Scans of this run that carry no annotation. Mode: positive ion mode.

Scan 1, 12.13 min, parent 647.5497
pk 647.546 943
pk 588.533 68
pk 444.415 999
pk 402.366 280
pk 383.396 192
pk 381.387 110
pk 366.378 107
pk 360.335 53
pk 360.324 425
pk 163.068 54

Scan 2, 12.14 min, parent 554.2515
pk 519.274 266
pk 469.257 84
pk 371.093 300
pk 355.063 318
pk 312.296 264
pk 284.253 109
pk 281.054 76
pk 267.007 212
pk 224.132 58
pk 223.062 68
pk 165.078 92
pk 164.078 166
pk 163.075 414
pk 149.058 48
pk 148.081 126
pk 147.083 47
pk 147.077 79
pk 146.068 102
pk 145.061 102
pk 134.071 45
pk 133.065 105
pk 122.092 43
pk 121.068 100
pk 119.050 99
pk 107.049 215
pk 106.074 53
pk 80.050 999
pk 75.048 45

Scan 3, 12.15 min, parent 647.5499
pk 647.553 999
pk 588.551 58
pk 444.418 750
pk 444.367 51
pk 402.371 439
pk 383.410 164
pk 381.374 76
pk 381.294 82
pk 366.365 46
pk 360.351 23
pk 360.323 487
pk 339.245 127
pk 257.143 29
pk 100.117 42

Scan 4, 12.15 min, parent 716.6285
pk 699.615 218
pk 699.582 81
pk 698.637 242
pk 685.633 64
pk 685.601 88
pk 681.664 48
pk 681.608 542
pk 671.605 47
pk 667.625 118
pk 667.596 229
pk 663.620 47
pk 663.574 267
pk 657.588 188
pk 653.598 117
pk 639.575 999
pk 403.368 135
pk 402.379 49
pk 401.349 317
pk 387.350 114
pk 386.339 132
pk 386.317 48
pk 384.344 144
pk 384.325 358
pk 382.310 72
pk 375.342 177
pk 360.310 46
pk 358.308 265
pk 355.309 46

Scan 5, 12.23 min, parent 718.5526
pk 718.558 59
pk 701.617 520
pk 683.606 240
pk 665.597 999
pk 401.353 328
pk 384.326 398
pk 355.299 43

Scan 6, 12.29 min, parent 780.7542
pk 780.745 155
pk 723.621 106
pk 723.591 224
pk 681.670 290
pk 681.641 695
pk 681.614 54
pk 663.635 304
pk 647.612 47
pk 646.638 82
pk 645.627 999
pk 521.455 32
pk 509.479 42
pk 395.180 37
pk 381.415 36
pk 381.388 172
pk 381.368 54
pk 364.363 97

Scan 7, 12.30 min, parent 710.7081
pk 674.669 203
pk 665.723 152
pk 665.684 61
pk 665.654 503
pk 647.648 999
pk 647.606 70
pk 637.624 59
pk 383.404 152
pk 383.388 76
pk 381.385 107
pk 381.366 54
pk 366.378 75
pk 364.369 164
pk 100.114 31

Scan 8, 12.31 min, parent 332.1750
pk 332.173 614
pk 185.119 138
pk 177.096 90
pk 163.083 86
pk 139.109 477
pk 136.083 157
pk 135.071 196
pk 134.068 777
pk 133.063 154
pk 121.059 371
pk 108.054 140
pk 107.053 105
pk 106.074 208
pk 105.071 999
pk 97.065 199
pk 92.059 259
pk 91.056 193
pk 80.977 243
pk 80.051 181

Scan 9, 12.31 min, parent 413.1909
pk 413.189 999
pk 100.113 60
pk 59.052 6

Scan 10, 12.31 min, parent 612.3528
pk 594.566 370
pk 594.415 296
pk 357.072 999
pk 356.065 572
pk 355.076 571
pk 283.048 408
pk 281.056 102
pk 269.000 298
pk 266.996 223
pk 223.130 181
pk 221.085 158
pk 203.110 43
pk 195.073 127
pk 163.091 77
pk 163.076 230
pk 147.086 184
pk 147.060 147
pk 145.066 110
pk 133.065 191
pk 121.068 367
pk 107.049 421
pk 105.071 140
pk 75.047 105
pk 73.053 155

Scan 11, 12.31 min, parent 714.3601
pk 714.360 413
pk 697.645 162
pk 696.648 535
pk 669.635 42
pk 667.641 190
pk 667.588 169
pk 573.268 59
pk 469.200 71
pk 431.406 51
pk 423.357 67
pk 415.382 125
pk 414.378 33
pk 403.368 41
pk 403.352 66
pk 386.341 999
pk 385.328 96
pk 384.326 144
pk 384.304 64
pk 325.141 81
pk 197.136 34
pk 177.088 43
pk 163.080 202
pk 147.082 40
pk 145.068 49
pk 131.091 84
pk 122.095 36
pk 107.050 42
pk 105.070 154

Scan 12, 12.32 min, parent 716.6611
pk 699.615 132
pk 699.582 265
pk 685.607 58
pk 681.609 999
pk 680.605 116
pk 667.622 301
pk 667.572 57
pk 663.608 57
pk 663.590 301
pk 659.272 86
pk 657.601 342
pk 657.578 200
pk 639.600 225
pk 639.580 658
pk 401.354 245
pk 399.348 44
pk 388.342 66
pk 386.337 142
pk 384.337 109
pk 384.317 218
pk 382.301 65
pk 372.329 86
pk 358.321 74
pk 358.309 378
pk 247.240 52
pk 145.105 54
pk 107.052 46
pk 105.071 97

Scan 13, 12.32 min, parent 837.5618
pk 837.558 999
pk 666.608 541
pk 594.506 180
pk 577.583 355
pk 577.539 533
pk 576.543 59
pk 576.507 592
pk 576.484 118
pk 564.289 234
pk 539.283 172
pk 445.414 104
pk 385.340 193
pk 384.333 290
pk 338.273 272
pk 337.269 408
pk 314.282 524
pk 313.273 327
pk 136.110 58

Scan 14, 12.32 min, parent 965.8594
pk 965.864 999
pk 947.886 71
pk 947.843 46
pk 947.815 46
pk 929.893 25
pk 683.625 14
pk 683.607 53
pk 683.584 14
pk 667.620 28
pk 665.648 42
pk 665.595 401
pk 665.555 21
pk 664.620 70
pk 647.623 138
pk 646.624 96
pk 645.646 27
pk 645.611 27
pk 403.363 22
pk 401.350 168
pk 401.325 16
pk 399.342 22
pk 386.346 29
pk 384.331 101
pk 382.382 37
pk 381.384 40
pk 367.292 31
pk 355.309 20
pk 355.294 25

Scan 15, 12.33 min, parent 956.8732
pk 939.841 999
pk 921.888 47
pk 921.844 92
pk 921.783 33
pk 683.606 103
pk 665.599 912
pk 639.599 53
pk 401.350 186
pk 384.323 117

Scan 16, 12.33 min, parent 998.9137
pk 998.917 430
pk 981.933 34
pk 981.896 90
pk 981.858 118
pk 953.858 50
pk 953.841 111
pk 940.868 33
pk 939.905 44
pk 939.845 910
pk 921.861 109
pk 921.832 130
pk 683.613 80
pk 683.587 42
pk 681.579 56
pk 665.596 999
pk 663.517 37
pk 653.603 37
pk 639.584 208
pk 576.558 64
pk 401.349 262
pk 384.328 151
pk 355.311 47

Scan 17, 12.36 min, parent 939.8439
pk 939.838 886
pk 921.906 31
pk 921.847 211
pk 921.802 72
pk 683.643 62
pk 683.601 160
pk 665.597 999
pk 401.350 317
pk 384.322 217

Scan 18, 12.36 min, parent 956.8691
pk 939.835 999
pk 939.775 35
pk 921.839 59
pk 921.823 148
pk 921.774 39
pk 683.610 55
pk 683.590 72
pk 665.593 860
pk 639.579 49
pk 401.356 165
pk 384.329 133
pk 355.293 31

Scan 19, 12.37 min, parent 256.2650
pk 133.082 144
pk 102.090 250
pk 88.075 176
pk 45.036 377
pk 43.060 491
pk 41.040 999

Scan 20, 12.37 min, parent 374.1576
pk 374.156 837
pk 207.063 415
pk 173.086 285
pk 163.084 184
pk 163.075 92
pk 145.066 999
pk 134.068 167
pk 121.067 675
pk 107.049 149
pk 105.070 222
pk 98.988 144
pk 83.088 131
pk 55.057 54

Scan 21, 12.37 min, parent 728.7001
pk 728.700 596
pk 691.631 74
pk 691.606 145
pk 683.642 37
pk 669.626 999
pk 665.596 62
pk 403.368 374
pk 401.359 51
pk 386.340 819
pk 105.071 34

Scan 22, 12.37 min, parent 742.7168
pk 742.715 999
pk 728.707 76
pk 683.660 284
pk 683.603 128
pk 683.580 55
pk 669.649 54
pk 669.615 345
pk 665.591 506
pk 647.626 223
pk 647.607 36
pk 403.361 176
pk 401.350 70
pk 386.337 837
pk 384.340 124
pk 382.385 55
pk 105.070 29
pk 80.055 38
pk 74.098 604

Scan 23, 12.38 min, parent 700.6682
pk 700.667 45
pk 683.607 311
pk 682.624 70
pk 669.654 38
pk 669.616 169
pk 665.595 999
pk 664.593 69
pk 403.370 107
pk 401.354 414
pk 387.344 53
pk 386.339 957
pk 384.328 535
pk 367.301 49
pk 358.302 34
pk 355.287 34
pk 105.070 98

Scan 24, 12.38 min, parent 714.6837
pk 714.690 480
pk 696.648 35
pk 669.628 999
pk 403.370 350
pk 386.341 810
pk 105.071 62

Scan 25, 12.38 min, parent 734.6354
pk 717.624 55
pk 717.588 88
pk 714.686 88
pk 699.602 44
pk 681.604 97
pk 675.661 43
pk 669.637 64
pk 669.616 64
pk 663.556 43
pk 417.349 118
pk 403.371 191
pk 402.355 50
pk 386.383 49
pk 386.337 999
pk 384.315 32
pk 369.315 200
pk 345.162 61

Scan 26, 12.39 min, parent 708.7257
pk 691.612 999
pk 649.656 332
pk 383.397 66

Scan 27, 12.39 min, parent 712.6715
pk 708.637 174
pk 708.609 879
pk 708.578 467
pk 695.690 39
pk 695.639 999
pk 681.657 229
pk 667.635 283
pk 667.592 38
pk 649.667 335
pk 648.645 37
pk 645.626 56
pk 495.260 98
pk 431.388 91
pk 414.379 238
pk 412.360 89
pk 401.353 88
pk 386.339 244
pk 384.383 86
pk 383.407 115
pk 122.100 97
pk 117.068 32
pk 100.112 59

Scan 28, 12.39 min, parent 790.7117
pk 705.629 338
pk 701.626 144
pk 665.578 258
pk 403.366 182
pk 401.353 36
pk 386.341 214
pk 384.333 214
pk 122.097 999

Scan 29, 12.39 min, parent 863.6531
pk 863.660 699
pk 723.617 38
pk 723.580 120
pk 195.036 999
pk 116.969 65

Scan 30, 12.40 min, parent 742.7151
pk 742.715 999
pk 689.618 12
pk 683.687 12
pk 683.649 147
pk 683.617 47
pk 683.588 15
pk 682.674 59
pk 669.638 96
pk 669.609 64
pk 665.651 95
pk 665.616 20
pk 665.581 116
pk 661.621 17
pk 647.630 114
pk 646.606 29
pk 469.371 15
pk 403.378 18
pk 403.361 43
pk 401.361 43
pk 401.342 13
pk 386.368 24
pk 386.340 73
pk 384.319 64
pk 383.390 13
pk 382.382 26
pk 381.388 28
pk 105.070 18
pk 74.099 357

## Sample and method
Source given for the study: unidentified soil organisms
Acquired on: TripleTOF 5600
Material: soil
Method: positive mode, TripleTOF 5600
Title: Nitrogen deposition soil samples
Tags: untargeted soil metabolomics
